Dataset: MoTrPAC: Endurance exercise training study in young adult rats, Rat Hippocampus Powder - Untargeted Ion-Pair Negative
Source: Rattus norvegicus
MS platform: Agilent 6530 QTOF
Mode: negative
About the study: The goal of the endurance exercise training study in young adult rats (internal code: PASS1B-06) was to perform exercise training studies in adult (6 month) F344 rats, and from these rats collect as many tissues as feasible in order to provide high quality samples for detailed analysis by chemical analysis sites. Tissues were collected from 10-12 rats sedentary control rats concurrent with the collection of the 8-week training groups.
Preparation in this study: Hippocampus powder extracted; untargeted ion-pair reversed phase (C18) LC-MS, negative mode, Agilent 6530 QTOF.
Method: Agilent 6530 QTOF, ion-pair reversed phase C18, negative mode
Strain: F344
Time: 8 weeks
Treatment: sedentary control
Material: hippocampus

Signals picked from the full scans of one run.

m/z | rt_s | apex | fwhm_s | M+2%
102.976 | 245 | 1.0e3 | 7 | -
216.854 | 246 | 1.3e3 | 10 | -
117.929 | 246 | 1.1e3 | 10 | -
217.003 | 247 | 9.7e2 | 8 | -
158.940 | 248 | 3.1e3 | 9 | -
130.945 | 248 | 1.2e3 | 9 | -
565.176 | 248 | 1.1e3 | 10 | -
1033.990 | 250 | 1.2e3 | 8 | -
982.993 | 250 | 1.1e3 | 6 | -
415.122 | 254 | 2.0e3 | 7 | -
698.212 | 254 | 1.9e3 | 8 | -
601.071 | 254 | 1.3e3 | 10 | -
303.015 | 254 | 1.1e3 | 14 | -
586.106 | 254 | 9.0e2 | 9 | -
473.000 | 255 | 9.3e2 | 15 | -
318.987 | 256 | 1.4e3 | 10 | -
88.041 | 256 | 1.4e3 | 4 | -
317.979 | 256 | 1.3e3 | 10 | -
639.974 | 256 | 1.2e3 | 11 | -
636.966 | 256 | 9.2e2 | 7 | -
125.966 | 257 | 3.4e3 | 9 | -
100.934 | 257 | 2.9e3 | 11 | -
144.977 | 257 | 1.5e3 | 8 | -
169.955 | 257 | 1.1e3 | 10 | -
322.987 | 257 | 1.1e3 | 9 | -
320.988 | 258 | 2.0e3 | 8 | -
126.967 | 259 | 1.5e3 | 6 | -
113.926 | 259 | 1.1e3 | 10 | -
622.000 | 259 | 1.1e3 | 16 | -
643.981 | 260 | 1.0e3 | 12 | -
437.057 | 261 | 1.0e3 | 10 | -
498.173 | 266 | 1.8e3 | 12 | -
365.135 | 268 | 1.4e3 | 11 | -
216.854 | 271 | 1.4e3 | 13 | -
130.944 | 279 | 2.2e3 | 46 | -
442.081 | 279 | 1.1e3 | 8 | -
498.022 | 279 | 9.0e2 | 11 | -
199.851 | 280 | 2.1e3 | 10 | -
351.132 | 281 | 1.2e3 | 9 | -
164.072 | 281 | 9.2e2 | 9 | -
480.050 | 281 | 9.1e2 | 11 | -
102.976 | 282 | 2.0e3 | 16 | -
427.120 | 282 | 1.1e3 | 6 | -
337.026 | 282 | 1.1e3 | 15 | -
246.075 | 282 | 1.0e3 | 5 | -
634.978 | 283 | 1.5e3 | 11 | -
117.930 | 283 | 1.4e3 | 10 | -
504.037 | 283 | 1.2e3 | 10 | -
404.063 | 283 | 1.1e3 | 9 | -
552.977 | 283 | 9.4e2 | 13 | -
470.976 | 284 | 1.1e3 | 8 | -
966.003 | 285 | 3.7e3 | 4 | -
1062.014 | 285 | 2.6e3 | 4 | -
805.986 | 285 | 2.5e3 | 8 | -
1035.943 | 285 | 2.1e3 | 3 | -
1157.977 | 285 | 1.3e3 | 7 | -
201.957 | 285 | 1.2e3 | 11 | -
142.991 | 285 | 1.1e3 | 6 | -
159.940 | 285 | 9.9e2 | 52 | -
234.977 | 285 | 9.6e2 | 10 | -
652.179 | 288 | 1.7e3 | 11 | -
620.136 | 290 | 1.1e3 | 17 | -
605.918 | 290 | 9.2e2 | 13 | -
645.089 | 291 | 1.7e3 | 15 | -
511.956 | 291 | 9.0e2 | 11 | -
569.103 | 292 | 3.3e3 | 12 | -
997.189 | 292 | 1.8e3 | 11 | -
601.041 | 292 | 9.5e2 | 14 | -
627.017 | 293 | 1.0e3 | 25 | -
975.207 | 294 | 3.0e3 | 8 | -
234.975 | 294 | 1.1e3 | 11 | -
651.104 | 294 | 9.7e2 | 12 | -
603.042 | 295 | 1.5e3 | 11 | -
1075.133 | 295 | 1.0e3 | 9 | -
118.925 | 297 | 1.5e3 | 47 | -
660.053 | 298 | 9.9e2 | 22 | -
556.971 | 298 | 9.8e2 | 9 | -
365.919 | 298 | 9.8e2 | 12 | -
141.017 | 299 | 1.3e3 | 9 | -
429.949 | 301 | 1.0e3 | 37 | -
605.911 | 301 | 9.0e2 | 32 | -
199.852 | 302 | 9.7e2 | 10 | -
425.081 | 308 | 1.9e3 | 10 | -
217.004 | 310 | 1.7e3 | 28 | -
134.895 | 310 | 1.1e3 | 32 | -
132.923 | 310 | 1.1e3 | 5 | -
933.160 | 310 | 1.1e3 | 9 | -
742.145 | 310 | 9.6e2 | 10 | -
543.021 | 311 | 1.4e3 | 13 | -
891.112 | 313 | 3.9e3 | 9 | -
913.097 | 313 | 1.3e3 | 9 | -
558.990 | 314 | 1.2e3 | 17 | -
579.970 | 314 | 1.1e3 | 11 | -
467.035 | 315 | 1.9e3 | 14 | -
557.986 | 315 | 1.4e3 | 10 | -
625.025 | 315 | 1.2e3 | 10 | -
365.917 | 315 | 9.9e2 | 15 | -
544.980 | 317 | 2.6e3 | 11 | -
529.925 | 317 | 1.3e3 | 13 | -
1040.038 | 318 | 1.4e3 | 64 | -
199.851 | 319 | 9.0e2 | 9 | -
201.957 | 322 | 1.1e3 | 9 | -
447.922 | 322 | 1.0e3 | 11 | -
779.119 | 322 | 9.7e2 | 5 | -
333.059 | 323 | 2.6e3 | 7 | -
135.030 | 325 | 1.5e3 | 10 | -
595.936 | 331 | 2.9e3 | 4 | -
558.986 | 331 | 1.0e3 | 7 | -
674.887 | 331 | 8.9e2 | 8 | -
435.959 | 332 | 4.2e3 | 10 | -
417.949 | 332 | 2.2e3 | 13 | -
469.035 | 332 | 1.8e3 | 5 | -
517.975 | 332 | 1.5e3 | 5 | -
449.973 | 332 | 1.3e3 | 7 | -
547.083 | 333 | 2.4e3 | 5 | -
569.065 | 333 | 1.2e3 | 5 | -
483.075 | 333 | 1.1e3 | 5 | -
465.064 | 334 | 2.5e3 | 6 | -
347.025 | 334 | 2.2e3 | 8 | -
189.004 | 334 | 1.9e3 | 15 | -
499.967 | 334 | 1.7e3 | 6 | -
696.973 | 334 | 1.0e3 | 5 | -
449.070 | 335 | 2.7e3 | 6 | -
471.051 | 335 | 1.2e3 | 6 | -
399.938 | 335 | 1.1e3 | 12 | -
792.942 | 335 | 1.0e3 | 8 | -
596.942 | 336 | 3.3e3 | 11 | -
628.883 | 336 | 2.0e3 | 7 | -
630.897 | 336 | 1.6e3 | 6 | -
447.015 | 336 | 1.1e3 | 7 | -
238.996 | 337 | 1.4e3 | 8 | -
632.914 | 337 | 1.1e3 | 7 | -
401.952 | 338 | 1.3e3 | 8 | -
828.912 | 338 | 1.2e3 | 4 | -
304.080 | 338 | 1.1e3 | 6 | -
826.894 | 339 | 1.2e3 | 10 | -
895.986 | 340 | 1.2e3 | 7 | -
117.020 | 340 | 1.1e3 | 9 | -
796.971 | 340 | 9.7e2 | 10 | -
351.056 | 340 | 9.3e2 | 10 | -
115.004 | 341 | 1.4e3 | 14 | -
538.019 | 341 | 9.4e2 | 11 | -
59.015 | 342 | 2.0e3 | 7 | -
723.976 | 342 | 2.0e3 | 8 | -
584.102 | 342 | 8.9e2 | 7 | -
859.084 | 342 | 8.8e2 | 5 | -
738.201 | 343 | 3.4e3 | 7 | -
129.020 | 343 | 3.4e3 | 8 | -
142.999 | 343 | 2.8e3 | 18 | -
112.988 | 343 | 2.4e3 | 8 | -
647.137 | 343 | 1.7e3 | 8 | -
422.927 | 343 | 1.6e3 | 22 | -
815.040 | 343 | 1.4e3 | 9 | -
668.097 | 343 | 9.1e2 | 6 | -
766.012 | 343 | 9.1e2 | 9 | -
99.009 | 344 | 1.9e3 | 9 | -
141.017 | 344 | 1.5e3 | 7 | -
1109.306 | 344 | 1.2e3 | 5 | -
174.016 | 344 | 1.1e3 | 10 | -
491.023 | 344 | 1.0e3 | 8 | -
645.121 | 345 | 1.8e3 | 12 | -
462.032 | 345 | 1.6e3 | 12 | -
1141.241 | 345 | 1.2e3 | 5 | -
471.105 | 345 | 1.1e3 | 9 | -
447.012 | 345 | 1.0e3 | 5 | -
721.963 | 346 | 1.5e3 | 10 | -
381.032 | 346 | 1.0e3 | 16 | -
1033.987 | 346 | 9.9e2 | 17 | -
496.027 | 346 | 8.9e2 | 11 | -
516.007 | 347 | 1.7e3 | 9 | -
690.022 | 347 | 1.4e3 | 12 | -
607.971 | 348 | 9.2e2 | 7 | -
385.063 | 351 | 1.2e3 | 5 | -
405.027 | 351 | 1.1e3 | 4 | -
209.031 | 352 | 4.0e3 | 8 | -
87.009 | 353 | 2.6e3 | 9 | -
522.107 | 353 | 2.5e3 | 4 | -
535.027 | 353 | 2.0e3 | 6 | -
966.000 | 353 | 1.1e3 | 7 | -
1023.977 | 354 | 3.0e3 | 9 | -
484.130 | 354 | 1.0e3 | 4 | -
429.059 | 355 | 3.3e3 | 6 | -
147.030 | 355 | 3.2e3 | 10 | -
102.976 | 355 | 2.7e3 | 4 | -
738.164 | 355 | 2.0e3 | 4 | -
1135.336 | 355 | 1.8e3 | 8 | 38
57.036 | 355 | 1.2e3 | 11 | -
526.036 | 356 | 1.7e3 | 3 | -
1112.022 | 356 | 1.3e3 | 3 | -
504.053 | 357 | 2.4e3 | 5 | -
1017.971 | 357 | 2.0e3 | 6 | -
484.092 | 357 | 1.4e3 | 3 | -
625.014 | 357 | 9.9e2 | 4 | -
828.749 | 357 | 9.8e2 | 7 | -
888.632 | 358 | 3.2e3 | 5 | -
443.812 | 358 | 2.3e3 | 4 | -
414.859 | 358 | 2.1e3 | 5 | -
737.742 | 358 | 1.9e3 | 3 | -
778.023 | 358 | 1.8e3 | 6 | -
608.834 | 358 | 1.8e3 | 6 | -
820.967 | 358 | 1.6e3 | 5 | -
857.701 | 358 | 9.7e2 | 5 | -
684.831 | 359 | 3.1e3 | 4 | -
512.836 | 359 | 2.3e3 | 6 | -
610.811 | 359 | 1.8e3 | 4 | -
706.810 | 359 | 1.0e3 | 5 | -
635.769 | 359 | 9.9e2 | 5 | -
196.951 | 359 | 9.8e2 | 8 | -
510.860 | 360 | 1.8e3 | 6 | -
590.127 | 360 | 9.0e2 | 9 | -
392.905 | 360 | 8.8e2 | 4 | -
618.162 | 361 | 3.2e3 | 5 | -
716.137 | 361 | 2.7e3 | 4 | -
388.065 | 361 | 2.0e3 | 6 | -
836.096 | 361 | 1.7e3 | 4 | -
216.929 | 361 | 1.2e3 | 8 | -
826.769 | 361 | 8.8e2 | 8 | -
526.825 | 362 | 4.3e3 | 12 | -
934.071 | 362 | 1.7e3 | 5 | -
630.818 | 363 | 4.0e3 | 7 | -
728.794 | 363 | 2.3e3 | 7 | -
428.848 | 363 | 1.7e3 | 11 | -
762.730 | 363 | 1.1e3 | 13 | -
532.841 | 364 | 4.0e3 | 9 | -
842.738 | 364 | 3.3e3 | 9 | -
956.680 | 364 | 1.6e3 | 6 | -
1017.950 | 364 | 9.8e2 | 5 | -
858.701 | 364 | 9.1e2 | 13 | -
434.864 | 365 | 1.7e3 | 9 | -
962.696 | 365 | 1.5e3 | 6 | -
848.752 | 365 | 1.1e3 | 10 | -
132.900 | 365 | 9.1e2 | 15 | -
646.784 | 366 | 2.8e3 | 11 | -
124.992 | 366 | 2.4e3 | 7 | -
750.776 | 366 | 1.8e3 | 6 | -
548.808 | 366 | 9.7e2 | 13 | -
864.719 | 367 | 1.4e3 | 11 | -
652.800 | 367 | 1.3e3 | 10 | -
135.895 | 369 | 1.5e3 | 18 | -
906.814 | 371 | 1.4e3 | 7 | -
153.869 | 371 | 1.2e3 | 11 | -
688.876 | 371 | 1.2e3 | 11 | -
792.867 | 371 | 1.2e3 | 6 | -
694.894 | 372 | 2.2e3 | 8 | -
574.934 | 372 | 1.5e3 | 8 | -
476.958 | 373 | 2.3e3 | 6 | -
356.999 | 373 | 1.3e3 | 11 | -
808.836 | 373 | 1.2e3 | 7 | -
912.831 | 373 | 9.4e2 | 8 | -
856.947 | 374 | 3.1e3 | 11 | -
736.987 | 374 | 2.6e3 | 8 | -
970.889 | 374 | 1.5e3 | 7 | -
596.917 | 374 | 1.4e3 | 7 | -
976.908 | 374 | 1.3e3 | 9 | -
850.930 | 374 | 1.3e3 | 6 | -
716.878 | 374 | 1.1e3 | 6 | -
872.912 | 374 | 1.1e3 | 15 | -
155.866 | 374 | 9.9e2 | 10 | -
259.023 | 375 | 3.2e3 | 16 | -
541.034 | 375 | 3.1e3 | 12 | -
779.080 | 375 | 2.0e3 | 7 | -
1018.999 | 375 | 1.8e3 | 12 | -
814.854 | 375 | 1.7e3 | 6 | -
878.929 | 375 | 1.6e3 | 13 | -
660.993 | 375 | 1.5e3 | 7 | -
1138.959 | 375 | 1.4e3 | 6 | -
1074.882 | 375 | 1.3e3 | 5 | -
752.953 | 375 | 1.2e3 | 13 | -
1090.845 | 375 | 1.1e3 | 7 | -
758.970 | 376 | 3.0e3 | 7 | -
921.023 | 376 | 2.8e3 | 10 | -
1061.093 | 376 | 2.8e3 | 10 | -
1083.075 | 376 | 1.4e3 | 8 | -
823.045 | 376 | 1.2e3 | 6 | -
899.041 | 377 | 1.4e3 | 12 | -
1034.970 | 377 | 1.1e3 | 14 | -
1040.980 | 377 | 9.0e2 | 14 | -
915.006 | 378 | 1.1e3 | 12 | -
640.014 | 378 | 1.1e3 | 8 | -
1012.985 | 379 | 1.0e3 | 10 | -
197.808 | 381 | 1.3e3 | 5 | -
1132.943 | 381 | 1.2e3 | 12 | -
358.949 | 381 | 1.2e3 | 10 | -
1181.050 | 381 | 1.2e3 | 9 | -
477.034 | 381 | 9.6e2 | 5 | -
596.917 | 382 | 9.8e2 | 8 | -
243.968 | 385 | 1.5e3 | 8 | -
609.000 | 389 | 9.0e2 | 7 | -
489.041 | 390 | 2.7e3 | 7 | -
328.938 | 391 | 1.5e3 | 12 | -
549.062 | 394 | 2.7e3 | 6 | -
406.318 | 394 | 1.4e3 | 10 | -
419.049 | 395 | 2.0e3 | 10 | -
579.073 | 395 | 1.3e3 | 9 | -
426.992 | 395 | 8.8e2 | 8 | -
982.018 | 396 | 1.6e3 | 26 | -
531.063 | 396 | 1.2e3 | 12 | -
541.037 | 396 | 1.1e3 | 11 | -
203.083 | 397 | 1.2e3 | 4 | -
389.037 | 397 | 1.2e3 | 5 | -
371.036 | 397 | 1.0e3 | 6 | -
229.012 | 398 | 1.1e3 | 14 | -
116.930 | 398 | 1.0e3 | 9 | -
135.030 | 398 | 9.1e2 | 8 | -
89.025 | 399 | 3.6e3 | 14 | -
59.015 | 399 | 1.7e3 | 7 | -
1037.934 | 400 | 1.2e3 | 14 | -
477.015 | 401 | 1.5e3 | 10 | -
917.001 | 402 | 2.0e3 | 8 | -
948.949 | 402 | 1.5e3 | 8 | -
491.057 | 402 | 1.5e3 | 7 | -
744.984 | 402 | 1.4e3 | 10 | -
713.047 | 402 | 1.3e3 | 5 | -
1104.980 | 402 | 1.1e3 | 7 | -
885.059 | 402 | 1.1e3 | 9 | -
1126.960 | 402 | 9.6e2 | 9 | -
664.995 | 402 | 9.1e2 | 8 | -
819.025 | 403 | 4.0e3 | 8 | -
259.022 | 403 | 2.8e3 | 12 | -
1038.947 | 403 | 2.6e3 | 9 | -
1013.019 | 403 | 2.0e3 | 7 | -
1110.993 | 403 | 1.8e3 | 7 | -
1007.006 | 403 | 1.8e3 | 6 | -
401.026 | 403 | 1.7e3 | 6 | -
1120.967 | 403 | 1.5e3 | 6 | -
570.953 | 403 | 1.5e3 | 6 | -
595.021 | 403 | 1.3e3 | 7 | -
994.981 | 403 | 1.3e3 | 6 | -
767.032 | 403 | 1.2e3 | 6 | -
647.013 | 403 | 1.2e3 | 8 | -
841.006 | 403 | 1.0e3 | 7 | -
1079.057 | 403 | 9.9e2 | 8 | -
172.011 | 403 | 9.3e2 | 9 | -
1052.944 | 403 | 9.1e2 | 5 | -
897.006 | 404 | 4.3e3 | 6 | 12
991.038 | 404 | 4.1e3 | 6 | 12
918.990 | 404 | 3.8e3 | 7 | -
797.044 | 404 | 3.8e3 | 6 | -
552.983 | 404 | 3.6e3 | 7 | -
724.995 | 404 | 3.3e3 | 8 | -
1185.032 | 404 | 2.6e3 | 7 | -
1075.035 | 404 | 2.4e3 | 6 | -
844.956 | 404 | 2.3e3 | 8 | -
1069.019 | 404 | 2.1e3 | 5 | -
1179.014 | 404 | 2.0e3 | 6 | -
1001.001 | 404 | 1.8e3 | 6 | -
1188.977 | 404 | 1.7e3 | 6 | -
666.057 | 404 | 1.6e3 | 8 | -
580.978 | 404 | 1.5e3 | 6 | -
742.967 | 404 | 1.3e3 | 5 | -
1108.976 | 404 | 1.3e3 | 4 | -
1114.964 | 404 | 1.1e3 | 5 | -
985.022 | 404 | 1.1e3 | 9 | -
768.959 | 404 | 9.6e2 | 6 | -
914.977 | 404 | 9.5e2 | 6 | -
1024.979 | 404 | 9.2e2 | 4 | -
78.960 | 405 | 3.9e3 | 9 | -
746.977 | 405 | 3.2e3 | 7 | -
1112.984 | 405 | 3.2e3 | 8 | -
472.062 | 405 | 2.9e3 | 8 | -
1194.994 | 405 | 2.3e3 | 7 | -
940.973 | 405 | 2.3e3 | 7 | -
678.955 | 405 | 2.0e3 | 9 | -
440.990 | 405 | 1.9e3 | 7 | -
822.970 | 405 | 1.8e3 | 7 | -
936.963 | 405 | 1.6e3 | 5 | -
574.964 | 405 | 1.5e3 | 8 | -
470.998 | 405 | 1.4e3 | 7 | -
341.003 | 405 | 1.3e3 | 9 | -
1130.955 | 405 | 1.3e3 | 6 | -
650.958 | 405 | 1.3e3 | 8 | -
938.979 | 405 | 1.1e3 | 11 | -
656.973 | 406 | 4.0e3 | 9 | -
850.970 | 406 | 3.0e3 | 8 | -
752.993 | 406 | 2.8e3 | 9 | -
386.984 | 406 | 2.1e3 | 6 | -
1044.962 | 406 | 1.7e3 | 7 | -
350.978 | 406 | 1.1e3 | 8 | -
534.187 | 406 | 1.0e3 | 8 | -
946.990 | 407 | 2.1e3 | 8 | -
1118.999 | 407 | 2.0e3 | 8 | -
484.959 | 407 | 1.8e3 | 8 | -
1134.967 | 407 | 1.7e3 | 7 | -
672.942 | 407 | 1.6e3 | 8 | -
1051.948 | 407 | 1.3e3 | 14 | -
1142.941 | 407 | 1.3e3 | 7 | -
866.936 | 407 | 1.3e3 | 8 | -
754.953 | 407 | 1.2e3 | 9 | -
1060.930 | 407 | 1.2e3 | 9 | -
478.945 | 407 | 1.0e3 | 7 | -
872.954 | 408 | 1.3e3 | 8 | -
268.982 | 408 | 9.2e2 | 8 | -
389.097 | 409 | 3.1e3 | 5 | -
1054.061 | 409 | 2.1e3 | 3 | -
1076.039 | 409 | 1.8e3 | 7 | -
482.102 | 409 | 1.2e3 | 5 | -
535.004 | 409 | 1.2e3 | 6 | -
1023.984 | 409 | 1.1e3 | 8 | -
522.054 | 410 | 4.3e3 | 5 | -
1017.117 | 410 | 4.0e3 | 3 | -
